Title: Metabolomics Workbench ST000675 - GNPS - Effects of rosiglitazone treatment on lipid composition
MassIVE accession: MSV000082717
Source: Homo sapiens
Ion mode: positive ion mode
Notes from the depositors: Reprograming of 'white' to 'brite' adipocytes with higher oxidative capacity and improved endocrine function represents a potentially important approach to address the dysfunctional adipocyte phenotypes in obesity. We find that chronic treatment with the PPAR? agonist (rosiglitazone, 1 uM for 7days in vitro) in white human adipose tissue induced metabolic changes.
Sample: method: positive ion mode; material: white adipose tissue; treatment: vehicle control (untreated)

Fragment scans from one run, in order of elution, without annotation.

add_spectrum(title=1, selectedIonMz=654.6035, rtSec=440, ions={
    654.595: 100,
    637.548: 5,
    637.327: 8,
    637.298: 9,
    619.533: 10,
    581.249: 3,
    313.279: 3,
    88.113: 88,
    88.083: 6,
    88.074: 5
})

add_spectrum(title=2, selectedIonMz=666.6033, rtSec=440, ions={
    666.599: 100,
    649.557: 5,
    649.510: 4,
    648.630: 3,
    631.545: 4,
    624.455: 2,
    624.331: 10,
    621.305: 6,
    606.440: 31,
    606.322: 6,
    605.439: 3,
    551.534: 2,
    437.363: 4,
    359.265: 7,
    350.209: 5,
    321.208: 5,
    296.198: 3,
    295.205: 3,
    294.181: 8,
    293.180: 12,
    272.211: 2,
    100.113: 51,
    83.089: 3,
    59.064: 4
})

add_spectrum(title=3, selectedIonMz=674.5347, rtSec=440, ions={
    674.530: 100,
    672.365: 1,
    657.560: 5,
    657.529: 23,
    639.558: 1,
    639.537: 4,
    639.506: 2,
    597.498: 6,
    589.478: 7,
    572.488: 1,
    569.454: 12,
    495.422: 2,
    431.318: 3,
    429.370: 5,
    407.319: 9,
    405.286: 2,
    403.287: 4,
    381.302: 13,
    379.284: 14,
    377.270: 8,
    323.187: 2,
    313.273: 4,
    263.233: 2,
    259.213: 2,
    241.195: 2,
    233.189: 1,
    161.133: 1,
    131.084: 2
})

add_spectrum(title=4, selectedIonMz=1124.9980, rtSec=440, ions={
    1124.995: 15,
    584.528: 100,
    567.504: 23,
    558.520: 11,
    558.496: 14,
    558.444: 6,
    549.486: 89,
    541.482: 7,
    541.424: 4,
    541.401: 5,
    523.473: 89,
    339.286: 5,
    313.276: 42,
    311.260: 26,
    285.240: 7
})

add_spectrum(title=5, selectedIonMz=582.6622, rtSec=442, ions={
    565.518: 22,
    565.482: 21,
    549.484: 13,
    547.477: 100,
    537.545: 5,
    533.482: 3,
    515.478: 6,
    339.295: 11,
    337.286: 13,
    337.262: 12,
    313.274: 9,
    311.259: 42,
    285.243: 33,
    281.253: 4,
    263.236: 5,
    179.113: 4,
    165.097: 11,
    165.090: 4,
    95.086: 3,
    59.063: 4
})

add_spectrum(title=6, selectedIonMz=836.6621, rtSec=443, ions={
    836.661: 100,
    819.629: 6,
    801.667: 2,
    801.624: 5,
    785.636: 1,
    785.607: 2,
    783.630: 4,
    770.621: 2,
    767.646: 1,
    753.630: 1,
    753.590: 4,
    651.532: 6,
    601.507: 2,
    575.509: 11,
    565.409: 7,
    563.395: 11,
    549.489: 2,
    545.399: 3,
    539.382: 11,
    537.402: 2,
    537.379: 4,
    531.417: 2,
    521.466: 3,
    521.405: 7,
    519.347: 2,
    505.391: 2,
    493.424: 2,
    311.255: 1
})

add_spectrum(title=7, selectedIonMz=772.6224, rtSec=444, ions={
    772.612: 100,
    631.565: 24,
    504.345: 2,
    184.073: 19
})

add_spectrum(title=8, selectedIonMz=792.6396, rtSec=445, ions={
    792.628: 100,
    775.606: 6,
    775.560: 2,
    757.595: 5,
    739.572: 1,
    607.558: 30,
    606.565: 2,
    606.536: 2,
    605.567: 1,
    599.512: 1,
    599.492: 3,
    577.521: 4,
    575.499: 8,
    549.487: 20,
    547.397: 6,
    535.470: 2,
    521.383: 13,
    519.368: 26,
    501.361: 4,
    495.359: 2,
    494.367: 1,
    493.352: 7,
    477.351: 3,
    465.394: 1,
    406.309: 1,
    387.292: 3,
    339.286: 2,
    209.117: 3
})

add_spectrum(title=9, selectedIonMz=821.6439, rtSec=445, ions={
    821.653: 100,
    804.654: 8,
    803.628: 3,
    786.651: 9,
    786.624: 7,
    785.635: 2,
    770.648: 3,
    762.617: 3,
    762.573: 11,
    664.455: 2,
    638.575: 7,
    636.587: 5,
    604.535: 2,
    578.524: 9,
    576.503: 9,
    575.504: 11,
    565.372: 2,
    550.417: 3,
    548.419: 9,
    548.397: 4,
    547.396: 3,
    547.370: 2,
    524.406: 2,
    523.473: 2,
    523.392: 2,
    522.405: 2,
    522.375: 3,
    211.131: 2
})

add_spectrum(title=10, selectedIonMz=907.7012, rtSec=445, ions={
    907.700: 100,
    904.817: 7,
    890.701: 5,
    872.680: 5,
    854.719: 5,
    854.655: 14,
    605.556: 3,
    591.484: 4,
    590.424: 5,
    589.395: 2,
    575.495: 4,
    573.494: 3,
    550.492: 5,
    548.472: 5,
    547.491: 4,
    522.459: 1,
    521.452: 3,
    494.419: 2,
    339.292: 1,
    313.264: 2,
    310.275: 1,
    307.186: 3,
    283.266: 2
})

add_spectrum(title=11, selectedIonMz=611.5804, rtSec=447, ions={
    594.517: 14,
    576.505: 100,
    575.504: 5,
    340.293: 14,
    339.291: 11,
    338.277: 64,
    337.273: 59,
    314.277: 65,
    313.274: 64,
    312.263: 11,
    311.259: 10,
    264.241: 7,
    263.238: 8
})

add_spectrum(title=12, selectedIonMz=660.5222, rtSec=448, ions={
    643.527: 91,
    625.517: 49,
    437.363: 4,
    387.289: 62,
    361.273: 15,
    339.289: 82,
    313.272: 100,
    295.242: 8,
    287.236: 12,
    269.225: 7,
    215.178: 5,
    203.179: 5,
    201.164: 5,
    173.132: 3,
    133.101: 3,
    131.085: 4
})
